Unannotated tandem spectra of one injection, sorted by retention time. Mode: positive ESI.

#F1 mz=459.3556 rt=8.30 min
88.0753 3
95.0851 3
107.0864 4
109.1027 4
113.0926 4
114.1015 5
132.9943 3
137.0455 15
137.0962 10
148.1093 3
149.1345 5
153.0951 5
161.1361 5
163.1436 3
165.0905 100
166.0960 10
167.0976 3
176.9701 3
177.0856 3
179.0752 3
190.1000 4
201.1602 3
203.1006 6
205.1198 10
223.1026 3
225.0870 3
264.9624 3
321.2154 3
356.3341 10
371.2095 3
398.3607 6
399.3492 4
415.3810 13
427.3401 3
457.2264 3
457.3250 6

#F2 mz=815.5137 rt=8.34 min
153.0243 2
158.1405 2
173.1284 1
265.0921 1
319.2231 2
319.3218 1
326.3086 2
328.0380 2
335.1898 2
346.1783 2
347.1980 2
349.1861 1
419.2652 2
441.3298 2
452.3396 1
456.0067 1
471.3436 2
517.2076 1
523.3336 2
535.2038 2
552.5280 6
553.5364 5
694.8388 1
815.5129 100

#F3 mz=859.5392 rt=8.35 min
95.0503 1
109.0668 1
117.0852 1
123.1193 1
183.0575 1
244.0988 1
247.2062 2
263.1848 1
273.2200 1
280.1547 1
314.1510 1
344.1387 1
355.1159 1
391.2395 1
425.2167 1
430.1109 1
444.2186 1
467.3388 1
490.2090 1
548.2293 1
551.2992 1
609.3456 1
622.0272 1
737.5716 1
859.5374 100

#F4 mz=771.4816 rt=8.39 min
133.1010 1
155.0695 1
167.0695 2
203.1851 1
323.0830 1
335.1529 1
357.2287 1
357.2778 5
358.2789 1
376.2454 1
391.2357 1
393.2727 2
394.2492 1
397.1945 2
397.2705 50
398.2766 12
399.2798 2
403.3579 1
407.2071 1
413.2362 1
427.3691 1
432.2430 1
449.2523 2
623.4128 1
625.3955 1
771.4841 100

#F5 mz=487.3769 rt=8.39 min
95.0851 2
104.0515 1
137.0595 2
144.0823 2
153.0923 2
155.0061 2
164.0291 4
174.0458 2
201.0395 2
208.0900 2
232.0587 13
233.0699 2
243.1637 2
250.0715 34
251.0744 6
252.0829 4
277.2043 1
285.0887 2
300.2448 2
301.1494 1
319.2233 2
337.1903 2
341.2452 2
345.1603 2
347.1456 2
428.2105 3
431.2244 4
439.1725 2
446.2208 2
447.2253 2
449.2563 5
464.2134 2
474.2121 1
485.3245 4
485.3629 4
487.3750 100

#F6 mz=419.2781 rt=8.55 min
108.0358 2
109.1026 3
110.0621 2
121.1024 2
125.1318 2
133.1077 2
136.0391 8
137.0441 2
138.0488 2
147.1116 2
151.0764 2
152.0316 2
154.0486 3
155.0488 2
187.1484 1
191.1778 2
204.0629 2
222.0770 2
232.0987 3
236.0929 3
246.1132 2
257.2202 2
260.1269 2
293.1387 3
294.1359 2
317.2438 3
333.1580 2
339.2195 16
340.2304 4
341.2414 2
357.2297 4
359.2521 3
360.2694 2
400.2787 2
401.2859 2
419.2760 100

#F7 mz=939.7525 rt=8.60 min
339.2203 15
340.2244 3
357.2309 47
358.2341 8
375.2416 13
376.2451 2
639.4861 100
640.4900 38
641.4924 8

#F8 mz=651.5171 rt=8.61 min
323.2551 12
324.2581 2
351.2501 100
352.2538 22
353.2564 2
355.1922 3

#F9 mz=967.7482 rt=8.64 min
339.2207 16
340.2237 3
357.2307 53
358.2364 7
375.2427 15
639.4879 33
640.4900 11
641.4924 3
667.4814 100
668.4843 39
669.4856 9

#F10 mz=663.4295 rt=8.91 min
128.0681 1
135.1184 1
141.1035 1
161.1333 1
163.0957 1
179.1055 1
181.1222 1
183.0602 1
187.0956 1
197.0782 1
215.9984 1
237.1130 1
238.2511 1
307.1337 1
316.1997 1
320.1523 1
325.1565 1
327.1394 1
333.2045 1
335.2535 2
337.1273 1
337.1853 1
345.1328 1
349.2335 1
351.2408 1
365.1079 1
378.1518 1
396.1810 1
429.2384 1
485.3568 1
558.0186 1
605.4249 7
606.4333 2
607.3958 1
622.0199 3
663.4263 100

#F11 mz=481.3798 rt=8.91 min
107.0510 3
133.0838 2
144.0802 100
145.0833 8
156.0828 6
158.0937 5
160.0742 3
165.0905 17
166.0955 2
174.0956 4
186.0940 2
203.1180 20
204.0228 2
204.1199 3
205.1224 3
263.0547 2
277.2503 2
311.1480 2
319.2673 2
321.2760 7
350.3064 3
447.1942 3

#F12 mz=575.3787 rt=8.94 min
95.0853 1
109.1053 1
196.0984 1
223.0422 1
241.0498 1
241.0998 1
272.8885 1
290.1757 1
305.9590 1
313.1669 1
325.2699 1
353.1898 1
354.1268 1
398.2347 1
429.2400 1
435.2515 1
517.3730 10
518.3690 2
572.0203 1
573.3484 2
575.3757 100

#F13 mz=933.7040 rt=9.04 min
337.2041 8
355.2151 29
356.2182 6
373.2252 10
635.4533 100
636.4565 38
637.4605 8

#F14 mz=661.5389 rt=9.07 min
321.2390 100
322.2425 19
323.2452 2
355.2140 3
363.2859 16
364.2899 3

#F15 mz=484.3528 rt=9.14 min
121.1028 2
165.0901 8
182.0932 3
186.0560 2
187.0714 3
321.2110 3
321.2758 84
322.2765 14
323.2789 2
484.3513 100

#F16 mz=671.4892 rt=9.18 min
125.0235 4
165.0903 2
203.0216 2
235.1279 2
321.1734 2
321.2401 15
322.2469 3
329.1586 3
355.2210 3
373.1617 3
373.2324 100
374.2402 21
375.2407 3
463.2782 3
589.4329 3
668.4103 2
669.3908 3

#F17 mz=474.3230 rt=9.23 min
132.0420 6
134.0590 9
153.0406 5
160.0378 14
178.0497 58
179.0531 7
196.0604 100
197.0638 14

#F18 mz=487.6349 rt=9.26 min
128.1102 3
148.0327 3
160.0300 3
161.0084 4
166.0943 4
187.0722 4
195.9768 4
203.1390 3
204.0329 4
223.1286 3
252.0864 3
257.1410 3
259.2212 3
269.0599 3
272.1385 4
295.1932 7
296.9045 3
312.9904 3
316.3000 15
321.2763 12
322.2796 19
323.2790 4
324.2837 5
328.2332 3
331.9548 3
337.2621 3
344.1176 4
354.2257 5
375.1467 4
390.2695 4
431.2574 3
439.1254 3
482.9474 4
484.3467 8
485.2346 3
485.3572 100

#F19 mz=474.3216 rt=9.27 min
132.0431 4
134.0602 9
153.0420 5
160.0396 18
161.0413 2
178.0494 59
179.0537 6
196.0603 100
197.0633 10

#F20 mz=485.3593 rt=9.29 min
100.9823 1
105.0728 1
107.0880 1
121.0961 1
124.1199 1
157.1357 1
161.1312 1
165.0905 2
166.0956 1
169.1320 1
186.0662 1
187.0674 2
188.0809 1
193.0117 1
197.0695 1
209.1468 1
217.1181 1
242.0607 1
263.0884 1
296.1696 1
297.1583 1
299.1982 1
316.2989 3
317.2062 1
317.3096 1
321.2747 31
322.2001 1
322.2786 10
323.2759 1
325.0882 1
330.1767 1
387.2378 1
459.2659 1
482.3257 1
483.3388 1
485.3576 100

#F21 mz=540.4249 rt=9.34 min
102.0913 9
107.0843 3
123.1169 10
137.1268 3
141.0016 3
143.9952 3
159.1045 7
162.9630 3
184.0716 10
198.9746 3
207.1442 3
207.8976 3
233.2254 3
256.2668 5
283.2629 49
284.2202 3
284.2613 7
285.2704 3
285.2982 4
300.2980 3
301.8445 3
311.2852 5
324.1894 3
340.2413 4
340.3194 100
341.3237 28
342.3309 6
363.1971 4
366.2877 4
367.1642 3
367.3476 4
422.3875 3
451.2486 3
521.3531 3
531.0105 3
540.4183 18

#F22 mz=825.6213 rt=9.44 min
376.3183 16
377.2632 8
377.3166 6
469.3311 2
470.3375 6
471.3439 100
472.3473 30
473.3481 5

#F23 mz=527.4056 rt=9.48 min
95.0850 3
98.9757 29
109.1014 3
116.9865 8
123.1187 4
134.9971 4
135.1130 2
137.1332 3
149.1368 3
153.0066 3
158.9967 4
159.1109 3
163.1461 3
168.1172 4
177.0034 2
177.1223 3
189.1207 100
190.1218 4
191.1225 4
198.1272 76
199.1316 4
200.1271 3
207.1307 4
210.1357 2
232.0602 5
321.2741 5
335.2253 12
336.2285 3
358.2610 42
358.7621 22
359.2284 4
359.2690 8
377.2362 44
378.2382 12
379.2419 3
381.2223 2

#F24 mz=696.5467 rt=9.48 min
189.1216 16
198.1278 21
358.2630 61
358.7649 30
359.2653 8
361.2709 100
362.2736 8
377.2369 7

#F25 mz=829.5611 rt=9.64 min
134.0988 3
143.0871 4
149.0209 3
165.1362 4
172.0497 6
184.0720 6
220.1456 3
250.0028 3
277.2119 7
296.1895 4
311.1371 3
345.1692 3
353.2601 4
355.0746 4
368.1057 3
375.3375 3
424.2492 4
426.0438 4
426.1726 5
426.2737 100
427.2126 5
427.2794 94
428.2857 24
437.2051 3
461.2577 9
465.1696 4
471.3362 4
479.2633 5
485.3787 4
487.3611 4
502.1888 4
574.3279 3
622.0343 4
827.4002 4
827.5814 4
829.5581 28

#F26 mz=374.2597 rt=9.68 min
81.0670 3
93.0727 4
95.0692 3
98.9736 3
99.0787 3
105.0709 5
107.0853 4
109.1010 5
110.1050 4
112.9916 3
119.0881 3
123.1156 3
131.0009 11
135.1207 6
145.0980 3
147.0112 3
147.1203 5
149.0123 17
150.0211 3
151.1474 5
161.1314 5
167.0241 15
175.1509 7
191.0001 3
203.1772 3
223.0488 4
263.2376 11
319.1936 33
320.1969 9
321.1977 3
329.9539 3
337.2046 100
338.2068 22
341.1971 2
355.2107 4
360.2183 3

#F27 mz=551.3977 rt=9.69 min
95.0856 4
98.9725 4
109.1004 4
123.1182 4
131.0022 13
133.0981 7
137.1295 5
147.1132 4
149.0121 40
161.1319 6
163.1492 6
167.0220 14
175.1522 5
197.1184 28
223.0529 7
243.1432 4
245.2296 7
263.2383 18
264.2411 9
319.1943 28
320.1955 8
321.2065 4
337.1175 3
337.2032 100
337.2747 13
338.2086 17
338.2849 3
339.2069 5
355.2151 9
369.3385 5
374.2574 17
374.7611 9
375.2580 5
393.2339 11
549.3577 4
551.3914 5

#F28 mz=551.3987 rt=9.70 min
95.0856 6
111.0828 3
121.0982 3
123.1173 4
131.0020 19
137.1346 4
149.0105 29
161.1293 4
163.1497 3
165.0955 3
167.0235 14
168.0246 3
175.1479 5
197.1193 23
198.1241 3
206.1259 6
223.0503 5
243.1407 3
263.2357 16
264.2414 5
319.1960 34
320.1997 9
337.2053 100
337.2743 12
338.2068 19
339.2083 4
341.1922 5
355.2154 7
360.2199 3
369.3376 4
374.2583 11
374.7629 4
376.2628 3
393.2242 6
411.2451 3
551.3931 4

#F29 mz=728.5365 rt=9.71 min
149.0133 3
167.0224 2
197.1193 11
206.1249 3
243.1433 5
263.2357 4
319.1909 4
337.2039 18
337.2719 4
338.2085 4
374.2578 33
374.7600 17
375.2533 10
376.2530 2
377.2657 100
378.2688 11
393.2332 5

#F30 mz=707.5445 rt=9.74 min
149.0549 3
165.0967 3
169.0425 4
185.1323 3
209.0895 3
229.1382 3
249.1429 3
292.9903 3
333.1715 3
334.1508 3
335.1713 4
336.1685 3
349.2283 3
353.2649 81
354.1211 3
354.2671 10
355.1522 3
358.2395 3
375.2484 50
376.2496 13
377.1734 3
377.2661 100
378.1714 3
378.2727 17
379.2813 7
381.1841 4
453.1476 3
474.3672 3
476.3289 3
487.3300 3
530.3849 3
536.0460 4
555.1996 3
622.0317 9
646.4142 4
704.4338 3

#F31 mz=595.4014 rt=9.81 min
121.1020 2
297.2076 3
309.2066 3
315.2182 5
317.0801 2
317.1793 100
318.1819 21
319.1867 2
320.1667 2
335.1876 78
336.1949 14
337.1936 4
358.2079 2
359.2005 3

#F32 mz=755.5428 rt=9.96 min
315.2261 3
374.3050 20
375.2483 100
375.3043 8
376.2553 17
377.2521 3
401.2682 8
402.2657 2
403.2794 56
404.2842 17
405.2938 3

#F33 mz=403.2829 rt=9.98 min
98.9794 6
109.1002 8
115.9618 27
116.9650 13
117.9566 10
119.9569 7
121.1029 8
131.9703 6
133.1023 9
133.9736 16
135.9677 8
137.9685 6
148.9634 14
150.9627 8
161.9707 7
162.1365 7
171.1249 7
199.0913 6
227.9287 9
236.9787 6
245.9980 6
247.9303 6
254.9235 6
267.9427 6
269.9408 7
290.9167 6
309.9380 6
311.9447 8
316.9395 7
324.0100 6
352.9452 7
355.2551 6
373.9655 12
393.9632 7
401.2749 7
403.2802 100

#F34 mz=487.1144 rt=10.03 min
114.0915 2
191.1021 2
322.2737 2
484.3496 6
485.1108 42
485.2509 4
485.2812 3
485.3605 100
487.1102 25

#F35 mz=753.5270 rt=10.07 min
375.2509 80
376.2571 22
377.2515 3
401.2647 100
402.2117 2
402.2676 25
403.2772 8

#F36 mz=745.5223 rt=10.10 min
125.0200 3
333.2346 2
375.2504 100
376.2515 22
377.2627 3
393.2609 98
394.2657 21
395.2689 3

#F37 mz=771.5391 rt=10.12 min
393.2605 100
394.2616 14
401.2664 16
402.2673 7
403.2813 46
404.2835 8

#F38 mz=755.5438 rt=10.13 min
125.0206 4
293.2462 3
375.2498 100
376.2536 26
377.2658 2
401.2643 12
402.2698 4
403.2820 62
404.2829 18
405.2921 5

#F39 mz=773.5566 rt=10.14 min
333.2391 3
393.2597 100
394.2673 23
395.2674 2
401.2665 3
403.2819 65
404.2847 16
405.2893 3

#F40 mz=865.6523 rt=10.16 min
227.1033 7
321.2755 7
403.2800 28
404.2877 9
483.3459 17
484.3495 29
485.2761 4
485.3597 100
486.3603 23
487.3688 6

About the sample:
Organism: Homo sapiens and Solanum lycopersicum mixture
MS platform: maXis
Material: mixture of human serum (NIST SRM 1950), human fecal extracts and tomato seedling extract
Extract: 70/30 methanol/water, SPE Oasis HLB
Serum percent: 0
Dataset: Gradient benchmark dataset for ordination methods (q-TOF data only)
